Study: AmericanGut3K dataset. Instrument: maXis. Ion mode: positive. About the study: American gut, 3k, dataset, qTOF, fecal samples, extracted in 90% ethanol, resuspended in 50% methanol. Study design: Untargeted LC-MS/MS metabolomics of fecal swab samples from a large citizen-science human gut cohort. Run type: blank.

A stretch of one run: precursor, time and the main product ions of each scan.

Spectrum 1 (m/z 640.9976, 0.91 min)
mass/charge;relative abundance
248.982;413
306.089;783
341.250;1000
343.084;522
562.025;696
568.754;457
579.296;457
582.022;609
592.806;565
640.992;652

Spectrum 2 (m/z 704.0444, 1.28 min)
mass/charge;relative abundance
230.966;61
264.927;78
305.085;80
332.825;69
348.864;78
360.776;66
542.707;58
597.965;66
644.011;1000
645.000;175

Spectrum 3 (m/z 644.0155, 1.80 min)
mass/charge;relative abundance
206.963;46
306.952;58
457.336;52
489.335;54
555.349;67
568.754;45
602.022;61
609.058;61
640.999;139
644.011;1000

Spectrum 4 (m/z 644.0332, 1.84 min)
mass/charge;relative abundance
157.987;441
383.826;426
489.828;397
491.163;559
504.093;470
562.303;470
602.025;721
607.479;809
613.323;441
640.999;1000

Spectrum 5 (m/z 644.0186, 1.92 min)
mass/charge;relative abundance
273.935;42
425.014;45
474.822;47
501.515;49
525.717;55
543.021;50
614.007;52
630.914;49
641.006;114
644.012;1000

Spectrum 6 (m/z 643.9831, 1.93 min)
mass/charge;relative abundance
352.949;500
455.977;500
491.730;500
509.516;500
539.010;614
573.365;500
588.304;568
602.033;1000
640.772;500
641.027;1000

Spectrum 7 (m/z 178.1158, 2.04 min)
mass/charge;relative abundance
91.054;448
96.087;238
117.034;343
119.049;1000
120.953;210
131.086;381
136.927;248
146.963;238
168.108;276

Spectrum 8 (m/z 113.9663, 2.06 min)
mass/charge;relative abundance
90.947;1000
108.962;256

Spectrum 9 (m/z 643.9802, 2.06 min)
mass/charge;relative abundance
226.244;674
248.939;605
340.883;674
406.894;558
416.977;605
499.996;581
517.999;977
602.015;651
637.974;628
641.008;1000

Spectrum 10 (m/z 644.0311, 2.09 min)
mass/charge;relative abundance
148.057;605
341.240;632
450.768;685
489.976;711
598.828;763
602.026;605
617.986;1000
631.322;658
640.969;763
642.004;895

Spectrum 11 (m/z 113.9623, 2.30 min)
mass/charge;relative abundance
84.960;167
90.947;1000
100.944;156
108.954;222
113.964;854

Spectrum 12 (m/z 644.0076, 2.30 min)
mass/charge;relative abundance
210.971;73
224.918;76
360.831;69
462.141;73
525.185;86
528.780;73
549.859;86
631.145;116
640.347;149
644.007;1000

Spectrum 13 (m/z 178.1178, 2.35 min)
mass/charge;relative abundance
119.049;134
153.958;51
155.972;81
178.122;1000

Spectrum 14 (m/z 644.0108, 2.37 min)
mass/charge;relative abundance
126.055;85
129.049;76
247.915;76
307.915;73
376.949;85
415.783;101
491.918;82
509.942;76
641.001;149
644.011;1000

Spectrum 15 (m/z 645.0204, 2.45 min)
mass/charge;relative abundance
161.016;500
202.894;481
336.771;615
414.880;519
441.427;750
476.794;558
552.896;500
553.590;500
557.890;519
645.018;1000

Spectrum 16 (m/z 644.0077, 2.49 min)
mass/charge;relative abundance
435.980;90
440.414;78
518.997;81
548.162;98
570.977;87
582.010;84
603.045;126
603.899;101
641.014;255
644.008;1000

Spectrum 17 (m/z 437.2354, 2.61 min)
mass/charge;relative abundance
107.032;97
170.989;110
205.936;100
224.847;110
225.027;114
259.164;110
314.940;97
431.293;128
431.934;197
437.239;1000

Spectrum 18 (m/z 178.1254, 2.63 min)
mass/charge;relative abundance
119.050;325
149.012;195
153.924;52
156.982;60
172.951;75
178.123;1000

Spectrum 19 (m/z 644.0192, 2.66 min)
mass/charge;relative abundance
204.978;86
333.939;95
435.453;86
500.934;138
521.999;98
525.061;95
553.039;95
575.819;144
602.019;104
644.012;1000

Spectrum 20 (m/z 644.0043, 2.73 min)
mass/charge;relative abundance
135.005;96
141.032;128
262.973;96
337.207;90
343.855;85
480.910;93
601.968;117
602.015;96
641.009;157
644.007;1000

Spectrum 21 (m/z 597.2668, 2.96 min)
mass/charge;relative abundance
246.919;77
405.028;80
433.020;77
476.990;103
494.996;103
517.216;114
539.267;86
549.743;74
590.928;91
597.274;1000

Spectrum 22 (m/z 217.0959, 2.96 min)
mass/charge;relative abundance
109.050;971
151.939;1000
193.199;600
210.997;714

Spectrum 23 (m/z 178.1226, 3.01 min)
mass/charge;relative abundance
101.004;51
107.084;61
117.071;40
119.047;202
127.111;31
136.930;50
154.938;35
166.934;42
175.087;90
178.121;1000

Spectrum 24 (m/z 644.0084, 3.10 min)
mass/charge;relative abundance
330.868;85
371.975;85
380.028;99
438.760;99
471.991;108
521.908;87
602.016;117
623.043;117
640.999;128
644.011;1000

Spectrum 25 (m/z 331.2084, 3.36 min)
mass/charge;relative abundance
113.003;88
255.107;92
256.927;52
262.921;73
266.071;56
273.106;73
284.933;54
329.117;82
329.196;232
331.211;1000

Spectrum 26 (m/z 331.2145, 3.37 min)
mass/charge;relative abundance
123.118;526
168.870;339
173.028;390
209.914;441
269.997;475
283.008;526
285.022;492
299.357;746
306.206;729
329.188;1000

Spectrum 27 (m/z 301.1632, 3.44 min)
mass/charge;relative abundance
131.040;76
151.043;64
165.085;70
194.936;106
212.947;61
255.164;104
283.172;104
296.919;76
299.147;76
301.161;1000

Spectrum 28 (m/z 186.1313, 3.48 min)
mass/charge;relative abundance
99.067;113
135.085;97
145.103;258
147.982;101
152.070;157
157.103;116
163.115;1000
163.936;126
164.118;101
181.131;267

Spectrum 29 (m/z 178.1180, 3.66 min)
mass/charge;relative abundance
119.047;550
131.005;1000
134.073;750
136.933;525
167.016;600

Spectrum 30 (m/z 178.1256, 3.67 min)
mass/charge;relative abundance
91.055;875
119.047;1000
131.001;316
148.032;162
149.008;155
154.940;118
155.978;155
165.977;169

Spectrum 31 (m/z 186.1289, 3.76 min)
mass/charge;relative abundance
79.019;87
89.044;87
99.065;117
117.970;101
127.093;180
145.102;221
163.113;1000
163.940;120
181.127;615
186.132;268

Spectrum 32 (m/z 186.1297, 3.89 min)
mass/charge;relative abundance
119.977;134
127.094;315
145.101;92
163.114;1000
167.069;127
181.126;377
181.947;188
186.132;288

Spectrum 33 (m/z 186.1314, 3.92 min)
mass/charge;relative abundance
84.958;75
107.052;75
127.097;58
145.105;241
162.005;84
163.074;64
163.116;1000
180.026;70
181.124;194
181.949;70

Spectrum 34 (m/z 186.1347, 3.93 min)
mass/charge;relative abundance
77.004;70
99.061;89
127.095;97
141.064;73
144.924;81
145.105;354
163.114;1000
164.122;78
181.125;270
186.132;114

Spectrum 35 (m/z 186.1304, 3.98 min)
mass/charge;relative abundance
75.025;97
84.960;72
95.014;132
98.958;83
99.058;65
127.096;69
145.103;104
163.114;1000
164.113;118
181.125;294

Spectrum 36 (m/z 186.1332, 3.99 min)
mass/charge;relative abundance
93.036;99
95.015;158
116.004;84
118.071;69
145.103;225
146.106;106
162.012;89
163.115;1000
181.126;570
186.131;521

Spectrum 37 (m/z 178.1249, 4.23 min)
mass/charge;relative abundance
91.052;136
116.994;69
119.050;167
130.998;69
132.055;35
140.982;44
171.969;42
178.121;1000

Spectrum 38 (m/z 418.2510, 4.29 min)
mass/charge;relative abundance
93.068;236
153.970;348
182.916;247
229.812;404
230.214;236
242.982;303
313.203;483
360.839;225
371.245;966
418.248;1000

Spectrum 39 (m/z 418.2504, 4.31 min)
mass/charge;relative abundance
149.010;129
266.996;143
334.056;134
339.241;138
371.235;466
372.238;203
375.460;138
401.120;129
404.159;134
418.248;1000

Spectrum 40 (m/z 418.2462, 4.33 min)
mass/charge;relative abundance
161.134;400
228.895;338
337.311;375
338.923;325
340.898;413
364.126;400
371.252;400
372.054;450
413.035;350
418.244;1000

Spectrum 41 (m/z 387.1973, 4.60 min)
mass/charge;relative abundance
182.013;93
255.965;87
257.123;140
259.091;87
298.112;168
312.899;106
320.862;93
321.010;115
341.187;103
387.198;1000

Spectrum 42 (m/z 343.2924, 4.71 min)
mass/charge;relative abundance
93.066;85
123.082;97
159.087;100
172.988;73
185.184;79
238.912;97
240.233;1000
241.235;217
275.088;82
325.258;88

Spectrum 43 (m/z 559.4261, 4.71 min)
mass/charge;relative abundance
117.092;1000
124.985;230
175.130;506
233.173;237
299.062;191
459.423;224
491.662;191
539.345;210
541.389;664
559.423;395

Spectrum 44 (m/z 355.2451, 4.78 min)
mass/charge;relative abundance
80.023;54
150.953;104
177.090;62
204.011;52
231.143;49
246.134;74
329.134;45
338.224;64
355.248;1000

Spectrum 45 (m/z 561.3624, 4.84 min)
mass/charge;relative abundance
113.967;68
191.102;118
192.895;70
206.965;82
243.267;79
243.971;82
246.896;65
283.793;62
419.021;62
561.366;1000

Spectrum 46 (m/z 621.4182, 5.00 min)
mass/charge;relative abundance
245.938;146
289.943;163
331.954;175
393.972;129
413.977;123
475.994;135
477.988;145
540.006;451
558.016;150
621.419;1000

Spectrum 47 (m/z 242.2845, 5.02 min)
mass/charge;relative abundance
99.115;83
141.128;71
160.941;71
179.063;48
185.096;77
220.002;60
242.287;1000

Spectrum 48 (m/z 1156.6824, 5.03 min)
mass/charge;relative abundance
212.163;357
214.080;404
425.242;245
488.268;137
539.333;135
541.303;199
669.429;226
801.461;140
945.536;194
1156.683;1000

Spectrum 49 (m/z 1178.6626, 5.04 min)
mass/charge;relative abundance
131.088;83
421.017;92
633.324;89
635.770;104
808.773;89
1056.262;98
1065.591;160
1136.336;104
1142.300;104
1178.662;1000

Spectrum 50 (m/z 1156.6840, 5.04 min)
mass/charge;relative abundance
212.164;198
425.242;198
488.266;160
538.324;258
556.339;151
601.352;174
669.421;164
945.526;202
946.525;175
1156.683;1000

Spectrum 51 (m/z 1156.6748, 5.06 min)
mass/charge;relative abundance
186.076;134
212.165;299
214.084;170
443.251;158
458.259;151
538.317;234
556.335;224
669.420;299
945.529;316
1156.679;1000

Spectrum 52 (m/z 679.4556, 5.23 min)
mass/charge;relative abundance
176.975;930
177.033;1000
197.085;767
341.061;535
384.994;488
396.935;674
413.235;535
435.193;558
629.711;581
642.946;558

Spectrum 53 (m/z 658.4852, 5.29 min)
mass/charge;relative abundance
115.073;97
117.091;1000
175.132;776
197.022;81
233.176;230
291.224;181
349.266;257
367.266;181
370.978;111
658.480;95

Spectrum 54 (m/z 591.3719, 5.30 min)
mass/charge;relative abundance
132.989;88
154.990;88
226.044;62
403.151;64
436.505;90
496.320;67
544.380;93
545.385;214
579.364;77
591.371;1000

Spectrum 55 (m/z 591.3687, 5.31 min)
mass/charge;relative abundance
173.117;43
213.001;39
342.241;38
374.980;43
545.361;77
547.009;29
547.366;31
572.058;30
589.059;30
591.374;1000

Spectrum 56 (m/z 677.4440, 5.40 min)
mass/charge;relative abundance
173.116;96
379.074;106
520.255;103
600.446;103
616.770;89
618.328;123
631.939;110
663.315;123
675.520;92
677.443;1000

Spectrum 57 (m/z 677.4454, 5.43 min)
mass/charge;relative abundance
81.067;76
200.994;81
311.089;65
437.153;70
443.165;95
519.043;76
540.910;81
595.049;65
635.293;70
677.440;1000

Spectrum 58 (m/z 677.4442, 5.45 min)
mass/charge;relative abundance
123.125;129
215.060;86
294.869;99
321.248;99
415.180;93
524.179;106
596.886;93
626.107;109
658.380;103
677.442;1000

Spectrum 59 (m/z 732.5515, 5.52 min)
mass/charge;relative abundance
328.965;273
407.298;330
436.966;273
446.895;295
672.628;330
695.080;307
698.411;375
711.970;409
715.519;318
732.552;1000

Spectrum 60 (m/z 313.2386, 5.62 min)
mass/charge;relative abundance
151.147;696
165.069;435
178.891;478
207.938;565
223.061;782
235.107;348
237.823;391
267.233;1000
277.214;761
295.221;370

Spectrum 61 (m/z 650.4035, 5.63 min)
mass/charge;relative abundance
211.090;434
240.166;566
277.080;434
325.207;509
445.287;509
567.230;453
603.405;1000
604.418;396
630.066;453
648.026;566

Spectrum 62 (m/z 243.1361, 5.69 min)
mass/charge;relative abundance
85.101;262
243.132;1000

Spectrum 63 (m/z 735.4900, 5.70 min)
mass/charge;relative abundance
159.142;75
271.145;68
471.059;78
659.061;68
675.359;82
690.915;133
701.391;92
703.030;99
732.585;99
735.489;1000

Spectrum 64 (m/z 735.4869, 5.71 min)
mass/charge;relative abundance
141.008;51
173.081;56
461.278;53
507.211;51
567.186;58
698.041;53
711.402;73
714.047;58
732.560;66
735.489;1000

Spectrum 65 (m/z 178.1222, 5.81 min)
mass/charge;relative abundance
119.049;198
146.958;54
158.970;116
178.125;1000

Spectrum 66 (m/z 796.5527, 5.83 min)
mass/charge;relative abundance
116.075;20
121.096;29
175.135;21
227.059;32
513.092;23
568.997;22
684.975;29
793.603;32
793.921;24
796.549;1000

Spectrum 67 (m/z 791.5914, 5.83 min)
mass/charge;relative abundance
117.093;408
138.959;225
175.130;433
234.176;242
285.115;250
356.314;325
666.917;242
714.280;267
721.066;233
791.601;1000

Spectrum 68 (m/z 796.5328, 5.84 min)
mass/charge;relative abundance
518.051;731
550.854;878
623.111;951
689.988;707
710.967;1000
735.088;1000
739.467;804
791.545;780
793.263;707
794.824;756

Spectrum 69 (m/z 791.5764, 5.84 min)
mass/charge;relative abundance
117.092;549
155.012;380
175.133;662
291.210;1000
294.247;521
328.307;507
525.008;479
663.589;464
718.522;464
730.057;394

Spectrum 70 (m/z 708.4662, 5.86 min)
mass/charge;relative abundance
290.897;175
349.076;148
440.099;196
461.186;111
647.933;116
660.961;111
661.371;116
661.456;132
693.573;127
708.464;1000

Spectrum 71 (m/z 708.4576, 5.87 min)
mass/charge;relative abundance
239.034;245
251.784;172
323.037;185
447.288;139
474.545;238
603.393;212
661.452;603
662.421;179
694.562;212
708.463;1000

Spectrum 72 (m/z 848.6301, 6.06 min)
mass/charge;relative abundance
100.943;144
117.091;271
175.131;238
184.089;210
364.706;171
479.065;166
673.345;149
737.514;177
819.936;182
848.639;1000

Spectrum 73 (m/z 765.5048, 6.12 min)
mass/charge;relative abundance
143.115;109
184.081;76
201.163;79
262.171;89
411.889;109
449.049;76
658.941;99
661.432;76
719.510;83
765.499;1000

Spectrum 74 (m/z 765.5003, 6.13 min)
mass/charge;relative abundance
175.129;86
220.113;70
497.137;72
503.321;72
546.361;75
585.145;67
718.032;70
762.550;102
763.563;78
765.493;1000

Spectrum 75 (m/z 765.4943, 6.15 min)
mass/charge;relative abundance
87.043;230
115.074;68
211.144;88
521.018;91
666.862;78
704.836;81
720.540;104
721.067;117
734.445;84
765.504;1000

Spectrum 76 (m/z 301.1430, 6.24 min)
mass/charge;relative abundance
89.062;69
221.131;113
245.075;122
261.117;69
282.156;75
283.176;113
283.267;75
291.232;66
299.173;100
301.144;1000

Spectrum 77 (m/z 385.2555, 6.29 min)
mass/charge;relative abundance
192.048;56
227.020;59
265.129;62
329.167;56
343.130;50
343.859;62
365.020;62
385.253;1000

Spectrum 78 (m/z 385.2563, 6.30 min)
mass/charge;relative abundance
123.118;101
143.012;78
189.131;88
225.036;85
314.974;78
338.088;65
367.283;62
369.172;62
383.240;72
385.254;1000

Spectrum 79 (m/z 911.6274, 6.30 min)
mass/charge;relative abundance
156.996;58
159.079;75
161.999;54
355.958;54
800.271;75
811.042;52
864.962;81
907.674;150
909.046;62
911.633;1000

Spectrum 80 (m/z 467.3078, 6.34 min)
mass/charge;relative abundance
81.032;72
98.981;81
133.100;63
245.092;63
344.208;75
430.330;96
447.532;108
464.519;72
465.295;75
467.310;1000

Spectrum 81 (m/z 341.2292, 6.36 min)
mass/charge;relative abundance
83.049;104
161.128;51
237.087;57
240.229;74
263.108;62
325.753;74
334.732;80
339.222;51
341.232;1000

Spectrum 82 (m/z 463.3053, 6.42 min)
mass/charge;relative abundance
80.948;47
162.909;99
176.959;73
227.057;81
243.120;86
273.177;52
277.142;73
415.263;65
461.325;55
463.303;1000

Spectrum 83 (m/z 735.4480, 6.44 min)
mass/charge;relative abundance
222.116;72
291.167;75
388.735;94
508.195;94
515.315;103
679.404;116
689.437;191
690.419;81
720.642;88
735.448;1000

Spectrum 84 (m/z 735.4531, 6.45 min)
mass/charge;relative abundance
169.085;65
248.996;71
419.083;60
428.916;57
631.389;97
647.302;65
689.453;168
732.510;151
733.482;74
735.459;1000

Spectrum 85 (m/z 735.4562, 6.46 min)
mass/charge;relative abundance
192.029;66
223.012;54
242.111;64
256.125;47
573.383;62
584.199;59
634.870;50
675.378;55
689.451;73
735.445;1000

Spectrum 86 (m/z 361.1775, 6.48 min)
mass/charge;relative abundance
112.086;58
212.214;86
255.227;63
301.178;44
323.248;47
327.267;86
339.917;60
341.267;73
359.258;131
361.177;1000

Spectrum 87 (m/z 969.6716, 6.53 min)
mass/charge;relative abundance
75.042;77
86.095;90
161.135;90
179.081;83
466.961;103
678.381;115
697.050;74
798.314;83
967.037;103
969.666;1000

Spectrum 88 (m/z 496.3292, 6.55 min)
mass/charge;relative abundance
117.090;110
175.132;69
242.281;69
251.135;69
309.118;82
318.976;82
421.251;82
429.298;72
441.221;77
496.330;1000

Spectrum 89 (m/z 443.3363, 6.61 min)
mass/charge;relative abundance
87.043;52
184.954;59
233.174;79
349.178;48
349.267;46
374.197;63
379.889;48
443.334;1000

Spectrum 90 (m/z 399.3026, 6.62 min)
mass/charge;relative abundance
123.121;667
143.014;379
200.077;349
231.069;273
246.990;273
296.268;303
377.006;515
379.312;1000
380.321;288
397.322;515

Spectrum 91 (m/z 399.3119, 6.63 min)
mass/charge;relative abundance
133.974;86
211.100;55
222.840;76
222.908;86
312.919;73
363.124;58
365.222;64
384.339;73
385.196;70
399.308;1000

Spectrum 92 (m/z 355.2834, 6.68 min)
mass/charge;relative abundance
97.105;83
100.069;81
167.094;65
297.172;72
313.292;148
331.300;144
332.307;216
349.314;67
353.261;76
355.279;1000

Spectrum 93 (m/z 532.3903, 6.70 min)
mass/charge;relative abundance
171.123;209
247.092;234
264.964;234
351.247;209
381.852;228
415.066;133
491.115;228
523.373;139
529.003;133
532.390;1000

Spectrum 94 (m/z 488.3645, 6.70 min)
mass/charge;relative abundance
177.018;137
278.088;123
311.259;88
325.245;118
363.172;127
372.905;142
419.245;93
473.000;132
486.247;142
488.370;1000

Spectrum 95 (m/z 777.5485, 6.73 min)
mass/charge;relative abundance
117.091;818
140.963;491
250.170;618
285.274;745
303.167;582
321.020;545
597.059;1000
597.174;509
648.010;691
773.648;618

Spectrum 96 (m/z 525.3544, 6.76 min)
mass/charge;relative abundance
117.088;90
127.148;79
133.085;169
186.124;137
338.952;85
349.280;79
362.334;102
509.401;125
510.411;184
525.351;1000

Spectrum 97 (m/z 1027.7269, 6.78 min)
mass/charge;relative abundance
144.075;750
224.860;1000
225.185;750
731.221;929
733.233;750
838.218;750
958.020;750
1015.834;750
1023.707;785
1024.959;964

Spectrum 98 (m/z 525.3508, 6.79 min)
mass/charge;relative abundance
85.097;82
117.087;84
133.082;133
221.139;92
292.221;84
327.200;97
328.400;84
509.397;105
523.282;84
525.353;1000

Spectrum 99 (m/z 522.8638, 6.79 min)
mass/charge;relative abundance
117.088;1000
165.167;270
186.124;910
244.297;337
289.001;371
327.204;281
403.081;303
427.120;292
447.270;315
520.370;360

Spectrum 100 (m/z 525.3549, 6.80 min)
mass/charge;relative abundance
89.057;91
117.089;107
184.074;57
294.798;50
294.920;53
327.203;73
447.291;71
509.409;141
523.012;77
525.353;1000
